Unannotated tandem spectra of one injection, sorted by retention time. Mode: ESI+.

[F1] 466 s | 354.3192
331.3026 100
354.3193 77
332.3044 36
313.2913 22
131.0878 14
113.0790 11
99.0601 10
97.0476 6
350.3202 6
146.1086 6
147.0809 5
261.2231 5
327.1799 5
85.0503 5
295.2947 5
251.0892 5
231.1488 5
100.0642 5
145.1007 4
287.2616 4
285.2570 4
132.0914 3
97.0996 3
276.2581 3

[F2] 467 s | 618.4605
618.4592 100
331.9453 8
269.9330 7
204.9668 6
289.9320 6
393.9697 6
557.9930 5
471.3205 5
427.3506 5
477.9918 5
111.1119 4
267.9522 4
415.9657 4
539.9976 4
316.9381 4
243.9311 3
254.9226 3
271.9195 3
392.0005 3
229.9204 3
182.9665 3
365.9658 3
457.9722 3
99.0849 3
601.0477 3
310.0086 3
117.0947 3
103.0466 3
291.2174 3
561.8630 3
308.9436 3
353.9607 3
270.9746 3
250.9704 2
252.9258 2
616.4225 2

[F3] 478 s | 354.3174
331.3042 100
354.3211 85
332.3040 19
313.2915 19
333.3076 12
135.0838 9
102.0461 8
349.3038 8
314.2981 7
287.2632 7
315.2928 7
111.1184 6
314.2854 5
101.0682 5
131.0912 5
101.0386 5
117.0696 5
266.2360 5
226.2063 5
146.1073 4
258.2271 4
296.2770 4
229.1985 4
99.0610 4
171.1183 4
202.1725 4
230.1420 4
311.2701 4
292.1207 3
194.0484 3

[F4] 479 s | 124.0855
124.0869 100
124.0360 12
123.0924 6
123.5755 1

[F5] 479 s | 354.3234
331.3010 100
313.2903 28
332.3051 18
147.0876 7
99.0617 6
117.0725 6
314.2960 6
349.3097 4
95.0177 3
125.1321 3

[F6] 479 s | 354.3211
331.3009 100
354.3174 79
313.2900 22
332.3038 22
333.3131 9
95.0167 7
349.3156 7
113.0746 7
131.0866 6
295.2800 6
147.0864 6
117.0742 5
111.0600 5
101.0429 4
149.1031 4
257.2308 3
103.0575 3

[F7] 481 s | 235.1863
86.0970 100
218.1424 19

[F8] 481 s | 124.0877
124.0859 100
107.0581 3

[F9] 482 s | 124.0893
124.0865 100
94.6801 3
115.9599 3

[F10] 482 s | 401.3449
401.3412 100
296.2917 18
383.3311 8
384.3338 8
297.2938 8
81.0670 7
365.3152 6
159.1185 6
105.0694 6
233.0807 6
152.1199 5
187.1507 5
195.1202 5
109.0989 5
145.1064 5
239.1676 5
246.2337 5
197.1372 4
256.1498 4
381.3479 4
173.1350 4
311.1563 4
399.3011 4
328.3058 3
213.1582 3
171.1340 3
398.9587 3
239.1856 3
364.2926 3
273.2223 3
150.0934 3
229.1548 3
344.3052 3
399.2465 3
161.0982 3
341.2695 2

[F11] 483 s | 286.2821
286.2783 100
177.1608 30
103.0738 26
173.1506 23
206.2031 21
241.0499 21
104.0779 17
223.0249 17
125.1026 16
201.1855 16
209.1815 15
284.3295 15
124.1166 14
97.1001 13
261.2335 12
95.0836 12
269.2405 11
241.1280 11
155.0664 10
163.1472 10
229.2071 10
99.8911 9
247.2386 9
174.1467 3

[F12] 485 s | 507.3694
507.3677 100
125.0967 13
123.0828 12
313.2742 8
193.0917 8
348.2223 8
233.0403 8
239.2416 8
249.1072 7
337.2523 7
441.8101 7
243.1646 6
444.3121 5
333.1691 5
399.1094 5
168.0421 5
301.1736 5
421.1512 5
505.3946 5
475.4151 4
133.0257 4
335.1440 3
266.1027 3
314.0523 2
447.3895 1

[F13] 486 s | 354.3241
331.3058 100
354.3207 80
313.2948 37
332.3043 27
349.3105 27
101.0401 13
117.0734 13
99.0614 11
143.0910 10
97.0435 10
129.0725 10
339.2895 9
164.0811 9
153.1064 9
147.0839 9
165.1241 8
107.0790 8
114.0817 8
229.1466 7
293.2633 7
153.0945 7
97.1016 7
271.2350 6
121.0644 6
261.2279 6
334.3018 6
295.2748 6
113.0727 5
314.2907 4
89.0211 3
111.1118 3

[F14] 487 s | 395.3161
395.3176 100
162.0952 12
231.1314 11
272.2569 10
184.1332 9
226.0681 8
393.3004 6
231.8722 6
393.1470 5
291.0840 4
195.0628 4

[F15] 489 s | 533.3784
533.3820 100
195.0973 22
251.1234 11
239.2058 9
499.3387 7
249.1850 7
361.2721 7
175.1234 6
341.2853 6
339.2774 6
169.8829 5
312.9453 4
323.1452 3
391.1285 3
145.1658 3

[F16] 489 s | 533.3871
251.1220 100
531.3437 95
163.1487 65
195.1027 55
331.2049 54
333.1834 53
339.2822 51
183.2097 47
350.0904 44
331.1633 42
505.3058 39
435.2732 37
322.3098 34
311.1488 28
530.2859 22
451.9052 13

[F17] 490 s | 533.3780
533.3769 100
133.0833 5
474.2272 4
339.2926 4
221.1409 4
225.2564 4
251.1203 4
530.6147 4
374.3040 4
489.8071 4
397.2897 4
195.1013 4
212.0373 3
379.7909 3
222.1417 3
363.1733 3
335.2224 3
433.2467 3
518.3249 3
531.8709 3
507.4758 2
517.3209 2

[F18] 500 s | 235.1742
86.0964 100
87.1030 39
86.2297 15

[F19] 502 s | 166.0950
166.0970 100
124.0852 17
120.0831 7

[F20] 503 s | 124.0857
124.0874 100
124.0355 13
124.1172 2
123.0834 2

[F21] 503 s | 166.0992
166.0957 100
124.0870 14
125.0670 6

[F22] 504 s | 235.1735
86.0971 100
217.1094 29
87.1019 29

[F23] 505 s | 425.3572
425.3619 100
324.3277 6
231.2125 4
165.0881 4
328.2731 3
253.0918 2
409.3214 2
287.2346 2
423.2040 2
250.1128 1
403.4351 1

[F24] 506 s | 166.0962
166.0978 100
124.0874 11
84.0434 4

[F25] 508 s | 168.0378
168.0381 100
124.0784 11
126.0819 9
109.0614 8
151.0102 8
152.0081 7
85.0997 7

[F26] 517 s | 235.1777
235.1802 100
86.0956 19
195.1143 2

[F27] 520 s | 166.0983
166.0969 100
124.0834 18
125.0864 12
125.0669 7
148.0824 4

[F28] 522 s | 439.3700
439.3730 100
296.8635 8
334.1515 5
337.1652 5
97.0645 5
437.3398 5
311.2334 3
351.2018 1

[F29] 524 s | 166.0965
166.0989 100
124.0863 25

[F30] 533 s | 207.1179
165.1136 100
148.0905 12
190.0865 12
179.0665 11
166.0963 8

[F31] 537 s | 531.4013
104.9999 100
273.1909 36
345.2032 24
106.9968 22
291.1933 18
169.1948 17
177.1152 12
107.9730 10
152.0815 10
442.8181 10
123.0140 9
176.0811 8
167.1732 8
235.1246 7
253.1344 7
224.8901 7
346.2156 7
168.0402 6
341.3421 6
426.7407 6
255.1778 6
451.2270 6
241.2285 6
304.8335 6
513.4140 6
241.0290 6
362.3041 6
136.0873 5
262.2470 5
292.2021 5
347.1289 4
363.2158 4

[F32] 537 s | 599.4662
411.3603 100
412.3634 29
413.3651 4

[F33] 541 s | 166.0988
166.0959 100
124.0863 19
120.0874 3
125.0714 2
149.0687 2
107.0563 2

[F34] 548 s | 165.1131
165.1106 100
124.0876 28
125.0814 15
148.0844 13
147.0874 13

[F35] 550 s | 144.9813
121.9667 100
144.9839 85
85.0346 16
103.0505 11
103.9552 10

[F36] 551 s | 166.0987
166.0956 100
124.0845 13
107.0432 6
148.0775 2
121.0709 1

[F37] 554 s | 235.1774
235.1803 100
86.0978 22
87.0976 3
87.9730 3
176.0867 3
190.0228 2
199.0941 2

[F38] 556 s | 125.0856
124.0870 100
125.0861 25
123.9630 1
125.1614 1
124.9443 1

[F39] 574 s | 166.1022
124.0858 100
84.0467 49
125.0705 45
107.9661 42
148.0852 28

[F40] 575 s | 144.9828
121.9662 100
144.9805 74
131.9597 15
123.9697 9
104.0446 8

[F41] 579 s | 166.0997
166.0981 100
124.0867 12
124.0500 4

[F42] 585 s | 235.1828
86.0959 100
169.0306 27
147.0123 23
168.0434 17
177.1005 17
105.0082 16
229.9755 14
191.0189 11

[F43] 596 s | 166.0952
166.0968 100
124.0838 17
125.0878 5

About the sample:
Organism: Homo sapiens
Mass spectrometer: maXis
Preparation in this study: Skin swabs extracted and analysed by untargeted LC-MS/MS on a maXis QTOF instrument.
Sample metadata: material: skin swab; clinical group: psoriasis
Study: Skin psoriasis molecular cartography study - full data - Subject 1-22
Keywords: Skin, Psoriasis
